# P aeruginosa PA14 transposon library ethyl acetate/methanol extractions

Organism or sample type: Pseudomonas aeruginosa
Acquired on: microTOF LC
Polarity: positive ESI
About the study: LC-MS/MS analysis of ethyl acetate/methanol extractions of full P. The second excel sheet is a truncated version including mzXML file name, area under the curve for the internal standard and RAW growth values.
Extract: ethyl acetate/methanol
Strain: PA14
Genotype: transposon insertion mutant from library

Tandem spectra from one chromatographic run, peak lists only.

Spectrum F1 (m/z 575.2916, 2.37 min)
strong (>30%): 120.0845 217.1330 226.1222 234.1109 245.1275 331.1612 428.2127 429.2136
medium (5-30%): 195.1136 198.1269 216.0977 218.1395 314.1317 323.1735

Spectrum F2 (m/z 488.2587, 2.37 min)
strong (>30%): 120.0835 217.1339 244.1318 245.1286 341.1815
medium (5-30%): 70.0650 86.0923 126.0592 183.1577 211.1442 218.1371 227.1010 279.1350 342.1929

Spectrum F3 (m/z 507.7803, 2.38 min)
strong (>30%): 217.1184 314.1722
medium (5-30%): 155.0890 181.0993 191.0797 208.1178 272.1408 300.1451 315.1751 327.1599 345.1720 346.1649 363.1836 474.2066

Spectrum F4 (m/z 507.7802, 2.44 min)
strong (>30%): 217.1211 255.1180 314.1737
medium (5-30%): 182.1071 197.1259 244.1657 266.1270 272.1307 315.1748 328.1620 363.1798 392.1658 446.2312 474.2061

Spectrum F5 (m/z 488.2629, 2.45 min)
strong (>30%): 120.0838 183.1510 211.1462 233.1261 244.1321 245.1271 261.1242 341.1804
medium (5-30%): 70.0635 86.1014 116.0815 197.0940 217.1324 262.1173

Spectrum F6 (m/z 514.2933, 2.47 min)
strong (>30%): 229.1567
medium (5-30%): 72.0783 159.0755 187.0759 217.1301 226.1491 230.1613 241.1243 260.1015
weak (<5%): 86.0924 179.9460 264.0948 271.1011 328.2101

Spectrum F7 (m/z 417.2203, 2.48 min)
strong (>30%): 127.0893 155.0834 156.0850
medium (5-30%): 116.0715 120.0820 132.0774 201.1139 202.1107 216.1170 217.1325 244.1636 254.1026 274.1579 302.1481

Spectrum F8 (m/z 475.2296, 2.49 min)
strong (>30%): 229.1569
medium (5-30%): 171.0768 183.1444 219.0835 230.1570
weak (<5%): 70.0675 126.0496 172.1449 197.1655 221.0831 231.1581 235.1261 244.1337 285.1091

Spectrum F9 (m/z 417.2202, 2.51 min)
strong (>30%): 127.0888 155.0823
medium (5-30%): 70.0627 116.0716 120.0801 217.1365 274.1659
weak (<5%): 130.0840 136.0759 156.0836 210.0787 216.1170 242.8011 333.9974

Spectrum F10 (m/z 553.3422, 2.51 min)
strong (>30%): 212.1042 229.1565
medium (5-30%): 167.0818 183.1508 195.0787 211.1473 230.1593 267.1353 308.1632 309.1452 325.1895 326.1808 343.1994 440.2476

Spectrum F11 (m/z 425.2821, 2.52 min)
strong (>30%): 169.1360 183.1475 197.1300 211.1458 215.1412 310.2181
medium (5-30%): 70.0635 86.0983 98.0607 170.1373 185.1645 212.1550 229.1636 312.1936

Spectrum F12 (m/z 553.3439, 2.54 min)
strong (>30%): 212.1049 229.1576
medium (5-30%): 167.0816 183.1502 184.1130 211.1472 230.1598 239.1412 267.1346 309.1494 325.1886 326.1808 343.1987 440.2500

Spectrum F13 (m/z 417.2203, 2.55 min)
strong (>30%): 127.0883 155.0811
medium (5-30%): 70.0476 110.0711 116.0753 120.0782 140.0724 156.0843 181.0728 201.1322 218.1435 244.1640 274.1533 276.1409

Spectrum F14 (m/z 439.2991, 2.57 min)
strong (>30%): 183.1510 211.1456 229.1566 326.2096
medium (5-30%): 70.0659 86.0965 98.0601 230.1572 327.2116
weak (<5%): 126.0566 184.1541 195.1180 212.1490 231.1684

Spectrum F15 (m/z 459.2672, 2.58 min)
strong (>30%): 169.1338 263.1409 360.1932
medium (5-30%): 70.0661 195.1143 197.1304 198.1333 264.1455 361.1993
weak (<5%): 98.0622 170.1363 213.1310 217.1373 362.2108

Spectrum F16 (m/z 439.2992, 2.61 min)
strong (>30%): 183.1504 211.1465 229.1568 326.2092
medium (5-30%): 70.0668 86.0976 98.0606 126.0563 184.1534 230.1599 327.2112
weak (<5%): 116.0689 195.1146

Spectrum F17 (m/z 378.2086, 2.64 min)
strong (>30%): 70.0650 86.0983 157.0584 167.0827 175.0721 212.1066 229.1547
medium (5-30%): 120.0820 168.0713 184.1074 201.1259 203.0679 239.1406 267.1386

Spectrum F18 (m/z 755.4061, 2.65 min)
strong (>30%): 212.1053 229.1567 440.2522
medium (5-30%): 86.0979 167.0858 184.1109 195.0830 230.1584 309.1510 316.1533 343.2029 413.2062 414.1912 441.2536

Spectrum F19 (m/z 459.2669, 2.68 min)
strong (>30%): 169.1365 263.1408 360.1934
medium (5-30%): 98.0608 120.0852 126.0523 195.1127 197.1306 229.1526 264.1422 361.1967 364.2198
weak (<5%): 129.1047 217.1365

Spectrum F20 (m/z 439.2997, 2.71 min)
strong (>30%): 183.1512 211.1466
medium (5-30%): 70.0676 86.0967 116.0735 184.1543 212.1488 229.1566 324.2297 326.2099
weak (<5%): 98.0616 327.2173

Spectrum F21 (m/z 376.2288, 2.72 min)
strong (>30%): 229.1566
medium (5-30%): 103.0518 120.0821 122.0978 135.0148 138.0607 167.0859 183.0802 185.1660 195.0816 230.1584 263.1326 280.1239 376.2248

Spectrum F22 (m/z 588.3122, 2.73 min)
strong (>30%): 199.1084 227.1058 229.1196 344.1828
medium (5-30%): 183.1473 211.1462 217.1336 235.1553 245.1249 249.1699 286.1754 293.1176 345.1846 491.2507

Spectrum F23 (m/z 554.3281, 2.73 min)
strong (>30%): 229.1554 326.2077
medium (5-30%): 183.1136 201.1305 213.1138 217.1300 230.1557 263.1423 324.2177 327.2115 328.1869 360.1898 439.1931 552.2887

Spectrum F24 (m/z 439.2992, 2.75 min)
strong (>30%): 183.1510 211.1455 229.1556
medium (5-30%): 70.0658 86.0963 116.0730 184.1515 212.1506 324.2305 326.2093
weak (<5%): 98.0618 140.1431 155.1576 230.1571

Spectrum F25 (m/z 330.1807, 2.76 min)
strong (>30%): 70.0677 169.0971 217.1361 227.1103 245.1279 270.1620 298.1539
medium (5-30%): 102.0554 118.0828 120.0861 141.1021 183.1145 225.1027 316.1639

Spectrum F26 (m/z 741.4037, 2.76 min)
strong (>30%): 155.0826 183.1518 230.1150 337.2254 365.2207 484.2894 512.2853 594.3227
medium (5-30%): 217.1317 231.1185 252.1406 268.1739 485.3001 513.2893

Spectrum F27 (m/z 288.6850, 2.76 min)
strong (>30%): 110.0735 178.1371 223.1551 251.1545
medium (5-30%): 70.0635 71.0700 86.0948 99.0922 116.0739 163.0898 179.1347 206.1311 207.1007 224.1602

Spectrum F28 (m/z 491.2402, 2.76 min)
strong (>30%): 201.1077 217.1360 245.1314 263.1406 376.1685
medium (5-30%): 116.0728 120.0813 159.0936 181.0990 218.1391 229.1077 358.1585 360.1933 378.1804

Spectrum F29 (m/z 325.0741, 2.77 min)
strong (>30%): 146.0294 172.0453 190.0327
medium (5-30%): 82.0835 137.0024 147.0347 166.0697 170.0485 173.0538 180.0508 181.0764 185.1646 203.0529 238.0968

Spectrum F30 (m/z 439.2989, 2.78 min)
strong (>30%): 183.1519 211.1467 229.1562
medium (5-30%): 70.0653 86.0976 98.0607 116.0718 184.1575 212.1492 324.2288 326.2076 327.2094
weak (<5%): 230.1616 276.1406

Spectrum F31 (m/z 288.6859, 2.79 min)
strong (>30%): 110.0723 178.1384 223.1551
medium (5-30%): 70.0651 86.0969 93.0475 95.0631 111.0762 116.0740 179.1432 206.1305 224.1660 251.1508 252.1572

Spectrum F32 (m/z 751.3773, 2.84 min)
strong (>30%): 166.0876 169.1353 233.1294 261.1183 263.1403 326.1731 489.2305
medium (5-30%): 181.0931 197.1253 229.1188 327.1727 360.1928 461.2430 476.1391

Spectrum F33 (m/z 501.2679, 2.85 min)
strong (>30%): 230.1134
medium (5-30%): 70.0634 136.0742 155.0827 183.1473 184.0739 213.0876 217.1328 229.1000 233.1274 261.1206 329.2008 337.2253 408.1862

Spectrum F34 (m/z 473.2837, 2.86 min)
strong (>30%): 217.1359 229.1558
medium (5-30%): 70.0683 84.0758 141.1027 230.1557 245.1247 247.0500 263.1395 310.1854
weak (<5%): 209.1003 261.1609 316.1633 356.1342

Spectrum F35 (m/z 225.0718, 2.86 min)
strong (>30%): 179.0613 207.0551
medium (5-30%): 117.0590 138.0456 152.0597 154.0373 171.0575 175.0800 180.0615 181.0761 197.0719 208.0600 209.0542 225.0705

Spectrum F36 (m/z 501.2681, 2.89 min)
strong (>30%): 230.1161
medium (5-30%): 70.0662 155.0835 183.1516 204.1387 213.0883 217.1343 231.1160 233.1307 240.1717 245.1310 261.1287 337.2257 408.1864

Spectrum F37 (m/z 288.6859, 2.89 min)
strong (>30%): 110.0731 178.1347 223.1589
medium (5-30%): 70.0645 93.0476 111.0763 116.0712 150.1157 179.1374 183.1506 233.1465 251.1516
weak (<5%): 136.0835 162.0578

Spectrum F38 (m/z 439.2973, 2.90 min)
strong (>30%): 229.1537 326.2097
medium (5-30%): 86.0984 132.0981 183.1478 211.0777 211.1504 213.1185 226.1633 230.1657 233.1321 253.1486 272.1412
weak (<5%): 124.0353

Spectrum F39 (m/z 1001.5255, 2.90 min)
strong (>30%): 183.1519 230.1151 233.1292 337.2249 365.2250 594.3282 595.3279 772.4060
medium (5-30%): 155.0835 229.1567 245.1286 252.1345 261.1272 408.1928

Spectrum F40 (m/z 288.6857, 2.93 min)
strong (>30%): 110.0725 178.1374 223.1560 251.1498
medium (5-30%): 70.0650 86.0973 111.0719 116.0757 122.0978 162.1062 179.1346 189.0986 206.1287 229.1731

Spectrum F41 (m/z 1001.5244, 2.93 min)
strong (>30%): 230.1173 245.1302 337.2253 365.2165 594.3280 595.3303
medium (5-30%): 155.0822 233.1305 252.1351 261.1227 338.2296 366.2250 390.1794 577.2971

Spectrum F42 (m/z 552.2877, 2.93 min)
strong (>30%): 183.1505 211.1449 229.1553 439.1940 440.1937 552.2797
medium (5-30%): 191.8763 195.0678 217.1299 230.1609 296.1350 326.2038 342.1359 447.2737

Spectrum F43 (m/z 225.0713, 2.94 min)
strong (>30%): 179.0615 207.0564
medium (5-30%): 152.0519 178.0358 180.0647 198.0703 208.0608
weak (<5%): 146.0591 153.0503 168.0430 169.0773 171.0555 183.0887 223.0966

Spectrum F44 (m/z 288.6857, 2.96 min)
strong (>30%): 110.0743 178.1346 223.1560
medium (5-30%): 83.0642 86.0943 93.0457 95.0620 161.1095 179.1315 183.1489 206.1336 211.1481 221.1585 251.1411

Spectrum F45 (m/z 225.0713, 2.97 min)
strong (>30%): 179.0618 180.0656 207.0553
medium (5-30%): 128.0491 152.0531 170.0591 171.0587 178.0319 181.0792 196.0860 198.0701 208.0610
weak (<5%): 159.0692 208.9896

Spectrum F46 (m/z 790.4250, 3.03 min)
strong (>30%): 229.1562 383.2291
medium (5-30%): 120.0876 136.0745 155.0862 233.1307 252.1323 261.1239 262.1224 286.1762 337.2206 384.2283 390.1839 530.3021

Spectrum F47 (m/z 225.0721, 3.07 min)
strong (>30%): 179.0618 180.0651 207.0562
medium (5-30%): 130.0402 152.0502 153.0458 181.0699 197.0732 198.0702 208.0567
weak (<5%): 150.0374 170.0649 182.0724 210.0138

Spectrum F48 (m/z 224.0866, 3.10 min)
strong (>30%): 179.0616 207.0577
medium (5-30%): 152.0493 153.0511 180.0655 181.0801 208.0598
weak (<5%): 101.0429 147.0621 154.0417 182.0810 196.0884 197.0705 206.0791

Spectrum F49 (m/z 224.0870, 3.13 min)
strong (>30%): 179.0619 207.0562
medium (5-30%): 152.0502 153.0469 180.0634 181.0737 197.0734 208.0615 224.0854
weak (<5%): 129.0457 130.0422 169.0750 170.0578 171.0599

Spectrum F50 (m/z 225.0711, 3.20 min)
strong (>30%): 179.0620 207.0564
medium (5-30%): 150.0376 152.0511 153.0507 178.0361 180.0618 197.0738 208.0636 212.0976
weak (<5%): 116.0546 125.0382 181.0937 182.0814

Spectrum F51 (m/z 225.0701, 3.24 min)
strong (>30%): 179.0610 207.0551
medium (5-30%): 120.0447 130.0403 152.0526 178.0320 180.0641 181.0763 225.0716
weak (<5%): 177.9508 192.9904 196.0840 208.0527 212.0602

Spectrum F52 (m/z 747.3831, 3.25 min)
strong (>30%): 233.1304 376.1833
medium (5-30%): 86.0983 184.1597 234.1361 245.1105 261.1261 279.1354 377.1876 390.1185 394.1194 468.2456 469.2986 637.1758

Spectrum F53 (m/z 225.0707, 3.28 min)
strong (>30%): 179.0622 207.0561
medium (5-30%): 128.0420 152.0549 153.0454 178.0335 180.0635 208.0616
weak (<5%): 92.0525 120.0472 125.0380 146.0515 183.9695 197.0704

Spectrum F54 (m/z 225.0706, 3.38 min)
strong (>30%): 179.0609 207.0577
medium (5-30%): 152.0482 153.0437 170.0656 180.0624 197.0695 208.0562
weak (<5%): 111.0759 158.0578 181.0710

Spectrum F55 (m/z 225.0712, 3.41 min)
strong (>30%): 179.0624 207.0556
medium (5-30%): 152.0516 153.0461 171.0576 180.0632 197.0717 208.0596
weak (<5%): 128.0491 170.0609

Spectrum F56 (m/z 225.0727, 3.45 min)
strong (>30%): 179.0630 207.0575
medium (5-30%): 152.0513 153.0487 180.0634 208.0623
weak (<5%): 170.0614 197.0734

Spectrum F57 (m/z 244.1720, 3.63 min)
strong (>30%): 159.0688 184.0755 244.1683
medium (5-30%): 120.0428 160.0711 172.0707 173.0822 174.0525 175.0654 186.0830 187.0858 188.0722 214.0839 242.1570

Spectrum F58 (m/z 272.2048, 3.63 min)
strong (>30%): 159.0674 184.0770 270.1857
medium (5-30%): 158.0579 160.0675 162.0573 172.0843 175.0580 178.0526 185.0832 186.0756 188.0743 198.0842 201.1134

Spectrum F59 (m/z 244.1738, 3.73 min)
strong (>30%): 159.0682 244.1707
medium (5-30%): 160.0699 172.0767 173.0846 184.0741 185.0813 242.1540
weak (<5%): 120.0467 130.0665 147.0747 158.0632 175.0615 186.0902

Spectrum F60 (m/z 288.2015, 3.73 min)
strong (>30%): 159.0690 175.0653 186.0570 198.0951 270.1878 286.1850
medium (5-30%): 172.0751 183.0682 184.0840 185.0814 189.0789 200.1046 240.1391 271.1892

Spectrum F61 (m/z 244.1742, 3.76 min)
strong (>30%): 159.0688
medium (5-30%): 160.0723 162.0490 172.0759 175.0711 185.0849 186.0865 198.0967 242.1493
weak (<5%): 144.0429 146.0615 173.0817 184.0771 187.0817

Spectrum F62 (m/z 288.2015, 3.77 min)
strong (>30%): 159.0682 172.0761 173.0783 175.0636 184.0748 198.0953 270.1859 286.1790
medium (5-30%): 158.0577 186.0655 188.0706 203.0976 226.1083 240.1327

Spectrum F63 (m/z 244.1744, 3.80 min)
strong (>30%): 159.0691 244.1707
medium (5-30%): 160.0726 172.0755 185.0842 186.0896
weak (<5%): 130.0649 145.0518 147.0622 158.0589 173.0808 175.0664 184.0749 242.1530

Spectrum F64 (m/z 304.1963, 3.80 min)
strong (>30%): 286.1837
medium (5-30%): 132.0466 158.0649 159.0774 162.0623 173.0871 184.0759 188.0812 202.0911 224.1107 284.1626 287.1819 302.1841 304.1927

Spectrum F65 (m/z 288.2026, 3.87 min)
strong (>30%): 159.0697 270.1860
medium (5-30%): 160.0753 172.0775 173.0788 175.0651 176.0704 184.0752 185.0829 186.0599 188.0712 212.1060 271.1895 286.1808

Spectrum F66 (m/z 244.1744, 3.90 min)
strong (>30%): 159.0708 244.1718
medium (5-30%): 160.0727 172.0774 242.1575
weak (<5%): 121.0926 130.0692 173.0831 174.0894 175.0661 184.0830 185.0806 186.0573 202.0909

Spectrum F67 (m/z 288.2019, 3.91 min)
strong (>30%): 159.0678 160.0726 175.0659 184.0788 198.0934 286.1800
medium (5-30%): 128.0563 146.0620 156.0830 162.0566 174.0535 183.0664 188.0635 270.1838

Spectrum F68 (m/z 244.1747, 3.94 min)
strong (>30%): 159.0698 184.0771 242.1522
medium (5-30%): 146.0649 160.0723 172.0784 173.0839 185.0837 186.0847
weak (<5%): 120.0477 168.0850 169.0852 170.0562 198.1013

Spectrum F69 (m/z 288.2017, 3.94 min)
strong (>30%): 159.0660 172.0751 174.0538 175.0642 186.0597 286.1796
medium (5-30%): 158.0617 162.0526 176.0677 184.0763 188.0693 198.0854 201.0802 270.1807

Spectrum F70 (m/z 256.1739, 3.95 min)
strong (>30%): 147.0696 159.0659 175.0640 176.0713 184.0778 186.0555 188.0720 198.0928
medium (5-30%): 146.0666 172.0778 197.0803 200.0661 211.0862 214.0997

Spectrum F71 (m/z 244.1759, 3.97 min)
strong (>30%): 159.0695 244.1724
medium (5-30%): 172.0766
weak (<5%): 130.0659 158.0604 160.0717 173.0830 184.0744 185.0805 186.0830 242.1559

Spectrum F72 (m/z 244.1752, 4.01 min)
strong (>30%): 159.0691
medium (5-30%): 160.0745 172.0778 173.0866 175.0649
weak (<5%): 146.0667 158.0660 161.0771 174.0610 177.0505 185.0862 186.0547 201.0865 242.1602

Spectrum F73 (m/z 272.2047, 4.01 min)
strong (>30%): 159.0688 184.0768 270.1867 272.2017
medium (5-30%): 160.0734 172.0761 173.0812 185.0833 186.0891 198.0913
weak (<5%): 158.0653 168.0829 175.0606 187.1033

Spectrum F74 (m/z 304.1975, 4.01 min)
strong (>30%): 286.1811
medium (5-30%): 146.0655 158.0631 159.0728 175.0658 176.0673 188.0708 198.0956 217.0734 226.1249 287.1845 302.1778
weak (<5%): 202.0909 268.1735

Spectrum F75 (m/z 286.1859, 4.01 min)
strong (>30%): 158.0669 159.0718 172.0792 175.0636 176.0681 184.0757 198.0918
medium (5-30%): 133.0518 174.0526 183.0715 185.0809 188.0692 199.1004 284.2010

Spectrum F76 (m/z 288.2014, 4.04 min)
strong (>30%): 158.0577 159.0675 172.0750 175.0647 184.0726 198.0919 286.1832
medium (5-30%): 147.0682 162.0540 185.0708 187.0648 188.0798 212.1044 270.1892

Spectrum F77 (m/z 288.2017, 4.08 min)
strong (>30%): 146.0618 159.0692 172.0779 175.0633 198.0895 286.1827
medium (5-30%): 158.0587 160.0736 162.0542 176.0676 183.0684 184.0731 186.0795 212.1064

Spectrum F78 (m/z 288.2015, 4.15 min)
strong (>30%): 159.0669 175.0616 198.0910 286.1794
medium (5-30%): 158.0612 160.0774 162.0579 172.0787 176.0693 184.0746 185.0828 186.0856 188.0695 189.0701

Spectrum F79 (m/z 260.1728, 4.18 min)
strong (>30%): 175.0653 260.1693
medium (5-30%): 146.0624 147.0698 176.0680 188.0727
weak (<5%): 148.0710 189.0769

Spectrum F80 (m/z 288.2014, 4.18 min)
strong (>30%): 159.0697 175.0640 184.0748 286.1819 288.1977
medium (5-30%): 158.0629 162.0561 172.0756 183.0685 185.0773 186.0777 188.0727 198.0917 212.1072

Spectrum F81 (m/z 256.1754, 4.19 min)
strong (>30%): 175.0641 186.0585 188.0716
medium (5-30%): 146.0605 147.0698 159.0717 172.0790 173.0842 174.0588 184.0776 199.0940 202.0853 214.0882 256.1746

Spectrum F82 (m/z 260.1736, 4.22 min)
strong (>30%): 175.0651
medium (5-30%): 146.0611 147.0691 176.0687 188.0729 189.0770

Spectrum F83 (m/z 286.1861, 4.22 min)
strong (>30%): 159.0689 175.0635 184.0742 198.0904 286.1831
medium (5-30%): 158.0629 160.0728 162.0560 172.0741 174.0549 185.0814 186.0659 188.0713 199.0980

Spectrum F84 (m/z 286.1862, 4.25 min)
strong (>30%): 159.0671 172.0756 175.0636 184.0755 186.0636 198.0930
medium (5-30%): 158.0630 160.0708 162.0575 183.0654 185.0822 188.0714 212.1116 284.1983

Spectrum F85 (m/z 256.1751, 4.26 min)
strong (>30%): 159.0692 172.0757 175.0601 184.0772 185.0809 186.0581 256.1716
medium (5-30%): 146.0632 147.0685 173.0835 174.0555 176.0679 202.0859 214.0878

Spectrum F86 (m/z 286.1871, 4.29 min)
strong (>30%): 159.0702 172.0768 175.0639 184.0762 198.0923
medium (5-30%): 158.0607 162.0548 176.0682 183.0678 185.0826 188.0718 199.0969 212.1070 284.2024

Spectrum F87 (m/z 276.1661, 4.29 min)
strong (>30%): 175.0637 274.1836
medium (5-30%): 146.0584 147.0711 159.0679 176.0683 188.0714 189.0765 202.0866 273.2086 276.1632
weak (<5%): 130.0664 162.0572 172.0751

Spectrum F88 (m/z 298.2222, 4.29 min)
strong (>30%): 159.0704 172.0752 298.2199
medium (5-30%): 81.0701 160.0835 161.0769 162.0783 173.0700 186.0932 187.0897 196.0746 198.0878 261.0267 296.2017

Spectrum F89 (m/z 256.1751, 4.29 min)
strong (>30%): 159.0695 186.0558
medium (5-30%): 146.0619 172.0755 174.0573 175.0651 187.0532 188.0703 200.0714 205.8227
weak (<5%): 120.0498 181.8572 189.0846 202.0886

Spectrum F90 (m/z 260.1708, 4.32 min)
strong (>30%): 175.0641 186.0561 258.1516 260.1677
medium (5-30%): 146.0603 147.0672 176.0685 187.0597 188.0710 189.0737
weak (<5%): 159.0657 174.0574 200.0713 202.0867

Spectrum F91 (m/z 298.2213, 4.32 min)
strong (>30%): 159.0687 172.0777 298.2188
medium (5-30%): 158.0611 173.0823 184.0778 186.1195 188.0636 198.0881 199.0941 229.1343 249.9839 296.2048 296.3233
